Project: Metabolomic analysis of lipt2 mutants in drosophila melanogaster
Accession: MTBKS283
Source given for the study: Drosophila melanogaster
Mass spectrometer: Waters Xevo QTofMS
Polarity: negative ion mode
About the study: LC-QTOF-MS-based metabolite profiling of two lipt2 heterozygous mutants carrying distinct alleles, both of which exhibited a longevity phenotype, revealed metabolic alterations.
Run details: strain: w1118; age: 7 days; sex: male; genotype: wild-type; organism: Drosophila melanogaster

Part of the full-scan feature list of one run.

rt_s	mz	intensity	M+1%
327	168.837	6.6e0	-
327	91.004	4.1e0	-
327	172.829	1.5e1	-
327	344.027	7.1e0	-
329	190.051	1.3e1	-
330	274.992	7.1e0	-
331	169.049	1.5e1	-
331	133.013	5.1e0	-
331	172.834	5.1e0	-
331	158.992	4.1e0	-
332	60.018	9.1e0	-
332	227.040	1.0e1	-
332	60.013	5.4e0	-
333	227.031	1.1e1	-
334	128.961	1.2e1	-
334	113.995	2.0e0	-
334	59.780	2.0e0	-
336	70.947	6.1e0	-
336	142.020	1.4e1	-
336	114.056	3.0e0	-
337	218.004	1.1e1	-
339	240.973	1.5e1	-
341	154.998	5.1e0	-
341	244.970	1.0e1	-
343	101.025	5.1e0	-
343	161.077	5.0e0	-
344	102.998	4.1e0	-
344	117.027	2.0e0	-
346	118.922	4.1e0	-
346	184.052	3.0e0	-
350	205.029	4.8e0	-
350	103.042	2.0e0	-
352	142.017	1.1e1	-
352	303.949	6.1e0	-
352	128.958	6.1e0	-
353	99.040	3.0e0	-
353	188.968	9.1e0	-
353	157.992	6.1e0	-
354	87.043	6.1e0	-
355	116.972	5.1e0	-
356	240.968	1.4e1	-
356	128.005	8.1e0	-
357	170.837	7.1e0	-
357	102.959	3.0e0	-
358	169.049	1.1e1	-
358	192.025	5.1e0	-
358	61.019	3.0e0	-
359	205.037	6.1e0	-
360	242.970	8.1e0	-
360	168.838	5.1e0	-
361	89.028	6.1e0	-
364	155.000	7.1e0	-
366	60.047	3.0e0	-
367	128.960	1.1e1	-
368	72.941	3.0e0	-
369	143.070	7.1e0	-
369	116.973	4.1e0	-
369	209.014	3.0e0	-
369	99.045	4.6e0	-
369	87.047	3.0e0	-
369	101.018	3.0e0	-
370	155.070	1.0e1	-
370	60.015	7.1e0	-
371	111.007	9.1e0	-
371	143.073	6.4e0	-
371	182.976	5.1e0	-
371	87.011	3.8e0	-
372	247.045	6.1e0	-
372	114.059	4.1e0	-
372	118.969	2.0e0	-
374	188.969	1.0e1	-
374	338.987	3.0e0	-
375	203.986	6.1e0	-
375	195.033	4.1e0	-
376	299.002	8.6e0	-
376	128.003	5.1e0	-
376	89.029	7.3e0	-
376	192.015	3.0e0	-
377	116.970	4.1e0	-
377	99.045	2.0e0	-
378	743.058	5.1e0	-
378	157.998	5.1e0	-
380	299.010	6.1e0	-
380	155.076	4.1e0	-
381	201.027	7.1e0	-
381	91.007	5.1e0	-
381	87.047	3.0e0	-
382	240.970	1.5e1	-
382	144.975	4.1e0	-
383	242.975	9.1e0	-
383	143.070	8.1e0	-
383	89.024	1.0e1	-
383	101.025	2.0e0	-
384	60.015	1.2e1	-
384	218.008	1.0e1	-
384	105.014	5.1e0	-
384	85.025	2.0e0	-
385	206.985	3.0e0	-
388	154.080	1.1e1	-
388	242.965	8.6e0	-
388	91.001	6.1e0	-
388	169.051	4.1e0	-
388	113.988	3.0e0	-
390	220.997	4.1e0	-
390	158.990	1.0e1	-
392	99.045	2.0e0	-
392	128.956	1.1e1	-
393	191.019	1.0e1	-
393	85.032	2.0e0	-
396	60.015	9.5e0	-
397	89.020	7.1e0	-
397	70.945	4.1e0	-
399	242.964	9.9e0	-
399	155.079	5.1e0	-
399	91.008	6.1e0	-
400	102.957	5.1e0	-
401	172.836	3.8e0	-
401	524.916	2.0e0	-
402	174.823	3.0e0	-
403	191.015	6.7e0	-
404	89.024	7.1e0	-
404	99.046	5.1e0	-
404	105.020	7.0e0	-
405	61.018	4.1e0	-
405	524.916	2.0e0	-
412	60.017	1.0e1	-
412	173.078	1.0e1	-
413	240.966	1.3e1	-
413	188.976	1.2e1	-
413	128.959	6.8e0	-
413	158.994	5.6e0	-
415	61.020	3.0e0	-
416	128.007	7.0e0	-
416	158.984	6.1e0	-
416	59.942	2.0e0	-
418	155.062	3.0e0	-
418	191.023	8.1e0	-
421	142.021	1.5e1	-
421	70.947	4.1e0	-
422	60.016	9.1e0	-
423	242.965	1.3e1	-
423	102.957	6.1e0	-
424	566.920	3.0e0	-
425	158.989	8.1e0	-
425	72.943	3.0e0	-
425	91.000	5.1e0	-
426	143.023	6.1e0	-
427	169.054	3.0e0	-
427	61.020	4.1e0	-
427	203.995	3.0e0	-
429	105.020	5.1e0	-
430	143.026	7.5e0	-
430	182.974	6.9e0	-
430	314.987	6.1e0	-
430	99.041	5.1e0	-
432	116.973	4.1e0	-
433	187.057	4.1e0	-
434	89.022	1.0e1	-
434	121.028	6.1e0	-
434	228.160	3.0e0	-
436	170.831	3.0e0	-
436	130.958	3.0e0	-
437	244.969	7.1e0	-
438	188.974	1.4e1	-
438	143.025	6.5e0	-
438	171.063	6.1e0	-
440	121.027	9.1e0	-
441	159.067	3.0e0	-
441	154.083	1.1e1	-
441	102.954	8.1e0	-
443	299.006	8.1e0	-
443	91.002	8.1e0	-
445	170.838	3.0e0	-
446	142.017	1.3e1	-
448	60.080	2.0e0	-
448	203.987	7.1e0	-
448	157.998	6.1e0	-
448	156.106	3.0e0	-
449	218.006	1.0e1	-
449	60.016	9.1e0	-
449	154.082	7.7e0	-
449	115.039	3.0e0	-
450	128.957	1.0e1	-
450	143.029	7.5e0	-
450	244.961	4.1e0	-
453	102.956	6.1e0	-
453	89.029	6.1e0	-
453	218.143	3.0e0	-
453	172.833	5.6e0	-
455	173.082	3.0e0	-
455	218.010	1.3e1	-
457	566.920	3.0e0	-
457	158.988	8.1e0	-
458	114.057	2.0e0	-
459	99.009	2.0e0	-
460	242.971	9.1e0	-
460	182.970	5.1e0	-
460	111.078	1.3e1	-
462	116.977	4.1e0	-
464	60.015	6.1e0	-
